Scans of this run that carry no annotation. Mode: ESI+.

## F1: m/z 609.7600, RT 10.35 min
{90.982, 2};{132.990, 1};{135.004, 1};{158.965, 2};{200.955, 2};{226.957, 3};{268.971, 1};{270.985, 2};{322.875, 1};{337.111, 2}
{338.115, 1};{447.309, 1};{589.761, 2};{589.987, 2};{590.076, 33};{590.348, 1};{590.412, 27};{590.752, 13};{591.082, 4};{591.407, 1}
{606.427, 1};{607.385, 2};{607.425, 1};{607.919, 7};{608.180, 8};{609.760, 100}

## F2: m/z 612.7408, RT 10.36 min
{158.970, 2};{216.930, 3};{590.077, 28};{590.414, 29};{590.747, 18};{591.085, 8};{591.415, 3};{609.427, 76};{609.761, 100};{610.094, 56}
{610.431, 29};{610.767, 9};{611.104, 3}

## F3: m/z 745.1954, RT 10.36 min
{129.989, 1};{158.966, 3};{216.931, 1};{226.957, 8};{265.965, 7};{270.983, 2};{389.264, 1};{409.271, 2};{467.320, 2};{496.345, 1}
{525.349, 2};{612.422, 2};{740.542, 2};{741.518, 2};{742.124, 1};{742.722, 1};{742.849, 2};{742.997, 2};{743.389, 2};{743.517, 2}
{745.195, 100}

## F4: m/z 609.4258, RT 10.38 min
{90.978, 1};{129.990, 1};{132.987, 1};{158.967, 1};{186.130, 1};{200.955, 1};{226.957, 2};{265.969, 1};{331.213, 1};{337.116, 1}
{389.256, 1};{447.302, 1};{467.314, 1};{505.346, 1};{590.081, 7};{590.413, 5};{590.745, 4};{591.082, 1};{606.437, 1};{607.926, 3}
{609.427, 100}

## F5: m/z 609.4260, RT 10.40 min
{389.263, 1};{590.076, 1};{590.418, 1};{590.752, 1};{607.924, 1};{609.426, 100}

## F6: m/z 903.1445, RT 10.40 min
{117.094, 1};{226.957, 1};{447.298, 1};{505.346, 1};{563.388, 1};{621.437, 1};{679.476, 1};{737.517, 1};{873.620, 6};{874.124, 5}
{874.625, 3};{901.632, 5};{903.144, 100}

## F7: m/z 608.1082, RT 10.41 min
{90.979, 44};{129.989, 54};{132.990, 34};{158.967, 29};{197.981, 36};{226.955, 76};{265.972, 100};{337.109, 48};{389.260, 67};{409.277, 40}
{409.780, 36};{447.295, 51};{467.315, 27};{496.336, 32};{505.347, 40};{563.392, 56};{564.392, 29};{590.074, 82};{590.408, 50};{605.437, 48}

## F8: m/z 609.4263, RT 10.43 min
{447.301, 1};{505.344, 1};{609.426, 100}

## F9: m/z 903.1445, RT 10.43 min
{226.955, 1};{505.344, 1};{563.389, 1};{621.434, 1};{679.472, 1};{737.516, 1};{873.619, 2};{874.124, 1};{901.635, 5};{903.145, 100}

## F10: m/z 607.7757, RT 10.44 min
{117.095, 39};{129.991, 57};{158.969, 50};{226.956, 66};{265.968, 71};{331.218, 40};{380.255, 49};{389.259, 80};{409.277, 48};{409.779, 53}
{438.297, 62};{447.303, 100};{467.319, 63};{496.341, 44};{505.344, 85};{563.385, 52};{605.072, 38}

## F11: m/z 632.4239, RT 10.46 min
{90.979, 5};{158.969, 12};{226.957, 33};{608.754, 4};{609.089, 3};{609.426, 99};{609.761, 100};{610.094, 61};{610.429, 19};{610.765, 7}

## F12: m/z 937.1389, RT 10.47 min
{901.637, 3};{902.139, 3};{902.642, 100};{903.145, 86};{903.647, 54};{904.149, 24};{904.650, 8}

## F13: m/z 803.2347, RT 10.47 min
{115.077, 1};{158.967, 1};{216.926, 2};{226.956, 7};{265.967, 2};{313.206, 1};{362.929, 1};{380.256, 1};{438.301, 1};{438.794, 1}
{467.318, 1};{496.337, 1};{505.343, 1};{525.867, 1};{554.391, 1};{641.444, 1};{745.202, 1};{745.533, 1};{778.821, 1};{782.803, 1}
{800.057, 1};{800.526, 1};{800.567, 2};{801.070, 2};{801.232, 1};{801.519, 1};{801.616, 5};{803.239, 100}

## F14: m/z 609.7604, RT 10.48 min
{389.259, 1};{447.302, 1};{609.761, 100}

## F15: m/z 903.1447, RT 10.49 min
{447.303, 1};{621.430, 1};{679.471, 1};{901.634, 2};{903.145, 100}

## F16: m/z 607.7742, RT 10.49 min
{129.991, 25};{233.180, 25};{265.971, 30};{313.204, 29};{331.219, 25};{380.253, 33};{389.259, 57};{409.276, 36};{438.299, 34};{447.303, 100}
{467.318, 42};{505.344, 75};{563.386, 65};{564.392, 27};{605.424, 25}

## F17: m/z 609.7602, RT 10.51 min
{608.753, 2};{609.087, 2};{609.425, 95};{609.609, 1};{609.760, 100};{610.094, 62}

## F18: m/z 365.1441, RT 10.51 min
{90.979, 51};{158.969, 40};{159.974, 3};{161.021, 3};{163.080, 3};{226.956, 15};{243.104, 10};{365.143, 100}

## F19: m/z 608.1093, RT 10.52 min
{117.093, 34};{265.967, 35};{313.207, 36};{331.214, 39};{351.235, 37};{371.250, 35};{380.256, 48};{389.260, 100};{409.277, 58};{447.302, 88}
{467.318, 49};{496.341, 43};{505.346, 90};{563.391, 62}

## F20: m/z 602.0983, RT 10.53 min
{117.094, 18};{158.967, 13};{175.135, 12};{226.958, 18};{233.180, 11};{313.206, 18};{322.209, 8};{342.232, 10};{351.234, 11};{365.141, 10}
{379.249, 9};{380.254, 23};{389.260, 27};{409.277, 29};{409.785, 16};{429.293, 8};{438.295, 18};{438.806, 12};{447.302, 25};{467.316, 17}
{467.818, 9};{496.343, 22};{505.346, 11};{525.364, 10};{599.410, 97};{599.745, 100};{600.080, 56};{600.415, 21}

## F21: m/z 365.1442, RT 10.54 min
{90.979, 46};{105.035, 3};{158.968, 35};{161.022, 3};{226.956, 13};{243.103, 5};{365.145, 100}

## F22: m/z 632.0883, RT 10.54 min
{90.979, 3};{158.968, 7};{226.957, 17};{609.427, 99};{609.760, 100};{610.095, 60};{610.429, 24};{610.761, 8};{628.773, 11};{629.107, 16}
{629.443, 9};{629.777, 4}

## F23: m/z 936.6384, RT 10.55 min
{902.643, 96};{903.145, 100};{903.648, 60};{904.148, 27};{904.650, 8};{905.151, 2}

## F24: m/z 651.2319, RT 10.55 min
{226.958, 4};{337.052, 2};{337.113, 100};{338.116, 23};{339.115, 2};{609.424, 6};{609.764, 6};{610.091, 2}

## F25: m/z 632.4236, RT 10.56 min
{90.979, 4};{158.967, 9};{226.957, 21};{609.426, 93};{609.761, 100};{610.095, 67};{610.431, 24};{610.765, 11};{628.772, 11};{629.108, 33}
{629.444, 29};{629.778, 10};{630.117, 3}

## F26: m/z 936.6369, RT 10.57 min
{902.642, 93};{902.988, 2};{903.144, 100};{903.645, 59};{904.148, 25};{904.648, 7};{932.667, 7};{933.165, 5}

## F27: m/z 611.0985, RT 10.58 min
{609.426, 100}

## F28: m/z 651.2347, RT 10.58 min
{158.967, 2};{226.957, 3};{337.113, 100};{338.115, 18};{339.120, 2};{609.426, 5};{609.756, 4};{610.097, 3};{628.774, 5};{629.108, 4}
{629.441, 3}

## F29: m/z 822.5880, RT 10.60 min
{107.969, 1};{158.968, 1};{216.927, 3};{218.929, 1};{226.958, 6};{371.247, 1};{389.262, 1};{438.301, 1};{438.801, 1};{447.304, 1}
{467.317, 2};{496.334, 2};{496.841, 1};{525.364, 1};{554.381, 1};{802.906, 7};{803.234, 6};{803.577, 5};{803.915, 2};{818.921, 1}
{819.067, 2};{819.253, 1};{819.309, 1};{819.585, 3};{820.077, 1};{820.184, 1};{820.257, 1};{822.585, 100}

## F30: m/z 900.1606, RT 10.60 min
{99.082, 25};{117.093, 31};{157.108, 56};{157.128, 52};{175.136, 44};{186.130, 51};{215.154, 25};{216.926, 28};{226.957, 96};{233.185, 31}
{244.174, 27};{331.229, 28};{389.261, 52};{420.894, 41};{447.305, 97};{505.345, 71};{563.390, 84};{564.394, 27};{621.430, 72};{622.434, 29}
{679.475, 100};{680.473, 28};{737.510, 71};{738.522, 43};{795.551, 52};{853.604, 34};{897.613, 24};{900.154, 30}

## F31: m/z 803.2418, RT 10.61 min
{90.980, 2};{117.093, 2};{158.968, 6};{216.926, 5};{226.957, 13};{265.969, 4};{294.941, 2};{362.935, 4};{409.279, 2};{409.776, 2}
{447.301, 2};{778.526, 2};{778.860, 2};{779.207, 6};{779.535, 2};{780.217, 2};{800.062, 2};{800.230, 2};{800.563, 5};{801.074, 6}
{801.553, 3};{801.591, 5};{803.239, 100}

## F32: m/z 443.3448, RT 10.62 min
{90.978, 2};{179.071, 2};{259.030, 3};{375.222, 2};{389.178, 7};{441.329, 2};{443.343, 100}

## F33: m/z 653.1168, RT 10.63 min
{158.967, 2};{226.957, 3};{337.112, 100};{338.115, 17};{339.119, 2};{609.428, 2};{609.755, 2};{628.432, 2};{628.774, 23};{629.108, 24}
{629.443, 11};{629.779, 4};{653.115, 16}

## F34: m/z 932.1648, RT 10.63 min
{158.967, 1};{186.128, 1};{226.957, 1};{389.260, 1};{447.300, 1};{505.347, 1};{563.386, 1};{621.432, 1};{679.472, 1};{737.519, 1}
{795.554, 1};{796.557, 1};{895.125, 1};{902.480, 1};{902.643, 16};{903.058, 1};{903.145, 13};{903.645, 6};{904.145, 1};{928.648, 1}
{930.658, 7};{932.166, 100}

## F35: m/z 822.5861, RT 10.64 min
{157.125, 1};{158.966, 1};{216.928, 3};{226.956, 4};{380.254, 1};{409.284, 2};{420.886, 1};{438.305, 1};{496.343, 1};{505.353, 1}
{525.359, 1};{525.864, 2};{583.408, 1};{679.468, 1};{737.514, 1};{802.901, 4};{803.236, 5};{803.575, 4};{803.913, 2};{804.243, 1}
{818.909, 1};{819.190, 1};{819.307, 1};{819.577, 1};{819.850, 1};{820.263, 1};{820.582, 1};{822.586, 100}

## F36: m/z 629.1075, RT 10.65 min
{389.258, 1};{447.300, 1};{505.342, 1};{609.423, 2};{609.761, 2};{610.099, 1};{621.430, 1};{629.107, 100}

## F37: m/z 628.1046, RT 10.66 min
{117.093, 5};{158.968, 7};{216.927, 9};{226.956, 11};{380.253, 5};{389.257, 6};{409.275, 4};{438.296, 5};{447.300, 9};{467.320, 6}
{505.343, 6};{525.360, 4};{563.385, 7};{609.427, 8};{609.763, 12};{610.088, 4};{621.428, 6};{628.102, 100}

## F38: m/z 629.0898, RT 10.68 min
{621.412, 1};{629.090, 100}

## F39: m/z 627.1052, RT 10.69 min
{117.091, 26};{158.964, 43};{216.921, 54};{226.951, 100};{313.194, 33};{380.243, 32};{389.248, 79};{409.265, 49};{409.762, 28};{438.285, 49}
{447.291, 76};{467.308, 57};{467.808, 32};{496.323, 40};{505.331, 52};{525.353, 27};{563.372, 55};{609.404, 28};{621.413, 68};{622.412, 27}

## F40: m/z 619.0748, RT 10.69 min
{117.089, 5};{157.103, 4};{158.963, 6};{175.129, 3};{186.122, 4};{226.952, 5};{233.173, 3};{313.197, 6};{351.226, 5};{371.237, 4}
{380.243, 8};{380.745, 5};{389.245, 6};{409.262, 17};{438.285, 10};{438.784, 4};{447.288, 8};{467.308, 11};{467.810, 4};{477.985, 4}
{496.327, 6};{505.330, 4};{525.344, 6};{539.998, 9};{558.010, 4};{603.405, 5};{617.360, 5};{619.075, 100}

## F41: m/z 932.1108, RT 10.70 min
{563.356, 1};{621.393, 1};{679.434, 1};{930.604, 3};{932.112, 100}

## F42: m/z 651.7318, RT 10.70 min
{226.944, 3};{337.093, 81};{338.096, 17};{628.063, 3};{628.402, 4};{628.737, 96};{629.072, 100};{629.407, 70};{629.742, 28};{630.076, 10}
{630.406, 3}

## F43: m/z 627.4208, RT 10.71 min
{216.915, 52};{226.942, 46};{233.165, 26};{313.189, 29};{331.197, 25};{371.228, 26};{380.232, 40};{389.238, 72};{409.252, 36};{438.272, 60}
{447.277, 100};{467.290, 47};{496.314, 49};{505.317, 70};{525.334, 37};{563.355, 68};{621.391, 83};{622.400, 32}

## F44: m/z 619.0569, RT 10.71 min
{117.087, 8};{157.099, 4};{175.124, 5};{226.945, 7};{331.199, 5};{351.213, 6};{371.226, 6};{380.228, 15};{380.729, 4};{389.237, 14}
{409.254, 15};{409.751, 4};{429.268, 4};{438.273, 17};{438.770, 5};{447.277, 13};{467.295, 11};{467.794, 7};{496.309, 8};{505.319, 5}
{525.331, 5};{539.986, 8};{554.356, 6};{558.003, 5};{563.355, 4};{603.393, 7};{617.346, 5};{619.057, 100}

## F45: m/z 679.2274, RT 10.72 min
{226.942, 6};{337.093, 43};{338.095, 12};{365.123, 100};{366.125, 25};{367.126, 3};{628.736, 3};{629.414, 2};{647.401, 3};{647.755, 5}
{648.081, 3};{677.438, 4}

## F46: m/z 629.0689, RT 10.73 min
{628.063, 2};{628.396, 2};{628.735, 91};{628.920, 1};{629.069, 100};{629.403, 64}

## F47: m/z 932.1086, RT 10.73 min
{795.511, 1};{930.598, 2};{932.107, 100}

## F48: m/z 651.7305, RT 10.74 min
{337.091, 60};{338.095, 13};{628.393, 2};{628.735, 95};{629.070, 100};{629.404, 62};{629.739, 30};{630.072, 9};{630.405, 3};{648.415, 3}

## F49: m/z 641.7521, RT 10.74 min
{117.088, 43};{157.114, 18};{175.126, 21};{233.164, 18};{313.188, 38};{331.196, 24};{337.095, 26};{351.214, 18};{380.234, 23};{380.731, 17}
{389.234, 94};{390.239, 18};{409.250, 25};{438.268, 29};{447.275, 99};{448.276, 26};{467.292, 19};{496.310, 18};{505.313, 87};{506.317, 22}
{563.352, 85};{564.358, 25};{619.056, 20};{621.392, 100};{622.397, 29};{638.740, 31};{639.352, 28};{639.863, 18}

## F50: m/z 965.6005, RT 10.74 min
{226.941, 2};{931.604, 98};{932.108, 100};{932.610, 58};{933.111, 26};{933.614, 9};{934.116, 3}

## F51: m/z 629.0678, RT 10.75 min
{628.061, 1};{628.397, 1};{628.733, 92};{629.068, 100};{629.402, 65}

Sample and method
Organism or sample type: Homo sapiens
MS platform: impact
Method: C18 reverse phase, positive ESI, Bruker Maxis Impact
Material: feces
Extract: methanol-water (1:1)
Clinical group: healthy
Data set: SEED Grants - - Fecal
MassIVE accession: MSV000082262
